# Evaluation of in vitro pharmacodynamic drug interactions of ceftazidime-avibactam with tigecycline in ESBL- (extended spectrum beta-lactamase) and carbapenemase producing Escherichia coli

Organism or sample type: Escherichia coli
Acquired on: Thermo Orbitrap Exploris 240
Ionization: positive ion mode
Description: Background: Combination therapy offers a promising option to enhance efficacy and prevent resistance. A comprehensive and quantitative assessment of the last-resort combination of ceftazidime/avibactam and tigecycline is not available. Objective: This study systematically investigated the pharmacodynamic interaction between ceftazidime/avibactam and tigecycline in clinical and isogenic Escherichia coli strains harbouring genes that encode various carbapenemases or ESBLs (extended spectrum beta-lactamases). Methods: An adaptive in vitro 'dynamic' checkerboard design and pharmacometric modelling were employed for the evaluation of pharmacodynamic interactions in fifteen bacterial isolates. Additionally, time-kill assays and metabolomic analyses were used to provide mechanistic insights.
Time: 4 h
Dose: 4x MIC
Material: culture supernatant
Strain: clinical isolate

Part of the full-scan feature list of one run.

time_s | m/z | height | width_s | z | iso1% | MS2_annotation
471 | 270.1558 | 4.5e7 | 5 | 1 | 11 | C11H20N5O3+
472 | 213.1233 | 1.3e7 | 20 | - | - | C10H17N2O3+
473 | 116.0705 | 6.3e7 | 7 | - | - |
473 | 118.0861 | 1.1e7 | 14 | - | - |
474 | 401.2869 | 1.9e7 | 10 | 1 | 19 | C18H37N6O4+
474 | 86.0963 | 8.3e6 | 10 | - | - | C5H12N+
475 | 360.2127 | 3.8e7 | 6 | 1 | 15 |
476 | 189.1233 | 1.6e7 | 7 | 1 | 8 |
477 | 251.1059 | 3.2e7 | 7 | 1 | 9 | C9H19N2O4S+
479 | 373.2808 | 1.3e7 | 7 | 1 | 18 |
480 | 116.0705 | 5.5e7 | 9 | - | - |
480 | 295.1286 | 1.7e7 | 4 | 1 | 14 |
481 | 358.1970 | 2.8e7 | 5 | 1 | 17 |
481 | 243.1338 | 9.0e6 | 11 | - | - | C11H19N2O4+
482 | 187.1075 | 2.2e8 | 6 | 1 | 9 | C8H15N2O3+
484 | 219.1338 | 3.1e7 | 7 | 1 | 9 |
491 | 116.0705 | 3.1e7 | 5 | - | - |
491 | 132.1018 | 8.8e6 | 9 | - | - |
491 | 186.1236 | 7.6e6 | 6 | 1 | 8 | C8H16N3O2+
493 | 116.0705 | 2.7e7 | 4 | - | - |
496 | 158.9639 | 2.2e7 | 7 | 1 | 2 |
496 | 430.9134 | 2.0e7 | 7 | 1 | 7 |
496 | 362.9260 | 1.3e7 | 7 | 1 | 5 |
496 | 498.9006 | 1.2e7 | 7 | 1 | 8 |
496 | 420.8847 | 1.0e7 | 8 | 1 | 7 |
496 | 566.8878 | 9.3e6 | 7 | 1 | 9 |
496 | 488.8719 | 7.7e6 | 7 | 1 | 8 |
497 | 226.9513 | 6.8e7 | 7 | 1 | 3 |
500 | 90.9765 | 2.7e7 | 9 | - | - |
501 | 216.9225 | 2.1e7 | 13 | 1 | 2 |
501 | 116.0704 | 2.1e7 | 8 | - | - |
503 | 80.9477 | 1.9e7 | 7 | - | - |
509 | 132.1017 | 1.1e7 | 13 | - | - | C6H14NO2+
512 | 116.0705 | 3.6e7 | 9 | - | - |
512 | 357.2130 | 9.7e6 | 6 | 1 | 17 | C16H29N4O5+
514 | 116.0705 | 3.3e7 | 4 | - | - |
517 | 219.1338 | 8.6e6 | 7 | 1 | 9 | C9H19N2O4+
517 | 122.0810 | 8.2e6 | 14 | - | - |
517 | 86.0963 | 7.2e6 | 8 | - | - | C5H12N+
518 | 267.1086 | 6.9e6 | 9 | 1 | 12 |
519 | 261.1443 | 2.5e7 | 9 | - | - | C11H21N2O5+
520 | 187.1076 | 4.2e7 | 6 | 1 | 9 |
520 | 116.0705 | 3.6e7 | 7 | 1 | 6 |
520 | 118.0861 | 6.9e6 | 9 | - | - |
521 | 291.1426 | 9.1e6 | 11 | 1 | 15 |
525 | 269.1606 | 1.8e8 | 10 | 1 | 13 |
525 | 132.1018 | 1.3e7 | 22 | - | - | C6H14NO2+
526 | 116.0705 | 3.8e7 | 11 | - | - |
529 | 132.0654 | 1.8e7 | 6 | 1 | 5 |
529 | 90.0548 | 9.7e6 | 3 | - | - | C3H8NO2+
530 | 344.1813 | 5.3e7 | 5 | 1 | 15 |
531 | 247.1288 | 1.7e7 | 7 | 1 | 10 | C10H19N2O5+
531 | 122.0810 | 1.4e7 | 12 | - | - |
531 | 366.2134 | 9.1e6 | 10 | 1 | 19 |
532 | 175.1076 | 1.1e7 | 10 | 1 | 6 |
533 | 244.1403 | 4.3e7 | 7 | 1 | 9 | C9H18N5O3+
533 | 90.0548 | 4.2e7 | 5 | - | - |
534 | 132.0766 | 1.4e7 | 7 | 1 | 4 | Creatine, C4H9N3O2 [M+H]+
534 | 205.1182 | 1.2e7 | 7 | 1 | 8 |
535 | 122.0809 | 1.8e8 | 4 | - | - |
535 | 261.1443 | 1.4e8 | 6 | 1 | 11 |
535 | 104.0705 | 1.5e7 | 3 | - | - | C4H10NO2+
536 | 122.0809 | 3.4e8 | 4 | - | - |
536 | 90.0548 | 5.1e7 | 7 | 1 | 4 |
536 | 283.1262 | 1.7e7 | 7 | 1 | 11 | C11H20N2NaO5+
537 | 104.0705 | 5.2e7 | 5 | - | - | C4H10NO2+
538 | 122.0809 | 9.6e8 | 3 | 1 | 7 |
539 | 104.0705 | 1.3e8 | 5 | 1 | 4 | C4H10NO2+
539 | 359.2649 | 9.2e7 | 14 | 1 | 18 |
541 | 122.0809 | 1.6e9 | 9 | 1 | 0 |
542 | 123.0842 | 6.6e7 | 11 | 1 | 14 |
542 | 381.2469 | 1.2e7 | 7 | 1 | 21 |
543 | 104.0705 | 1.3e8 | 8 | 1 | 4 | C4H10NO2+
544 | 122.0786 | 1.6e7 | 6 | - | - |
544 | 385.2555 | 7.1e6 | 11 | 1 | 22 | C17H33N6O4+
546 | 122.0840 | 9.5e6 | 12 | - | - |
547 | 217.1181 | 5.1e7 | 6 | 1 | 10 |
550 | 132.1017 | 1.1e7 | 5 | - | - | C6H14NO2+
551 | 86.0963 | 7.2e6 | 21 | - | - | C5H12N+
552 | 261.1442 | 1.6e8 | 6 | 1 | 11 | C11H21N2O5+
552 | 90.0548 | 7.7e6 | 28 | - | - | C3H8NO2+
553 | 265.1214 | 1.7e7 | 9 | 1 | 11 |
553 | 123.0843 | 1.1e7 | 3 | - | - |
554 | 104.0705 | 1.6e7 | 5 | - | - | C4H10NO2+
554 | 132.1017 | 1.1e7 | 4 | - | - | C6H14NO2+
556 | 123.0843 | 8.4e6 | 7 | - | - |
557 | 230.1134 | 9.6e6 | 8 | 1 | 10 | C9H16N3O4+
558 | 116.0705 | 3.3e7 | 13 | - | - |
560 | 366.2133 | 3.0e7 | 8 | 1 | 18 |
561 | 366.1691 | 1.1e7 | 11 | 1 | 14 | C14H28N3O6S+
563 | 216.1341 | 4.1e7 | 9 | 1 | 9 | C9H18N3O3+
563 | 387.2712 | 1.3e7 | 11 | - | - |
565 | 122.0810 | 9.7e7 | 7 | - | - |
565 | 267.1086 | 3.7e7 | 9 | 1 | 11 | C11H15N4O4+
567 | 286.1506 | 6.4e7 | 7 | 1 | 12 | C11H20N5O4+
567 | 451.2660 | 9.3e6 | 10 | 1 | 23 |
567 | 166.0531 | 6.9e6 | 9 | 1 | 5 |
569 | 116.0705 | 3.2e7 | 7 | - | - |
570 | 173.0919 | 5.7e7 | 10 | 1 | 8 |
570 | 70.0650 | 7.5e6 | 32 | 1 | 4 |
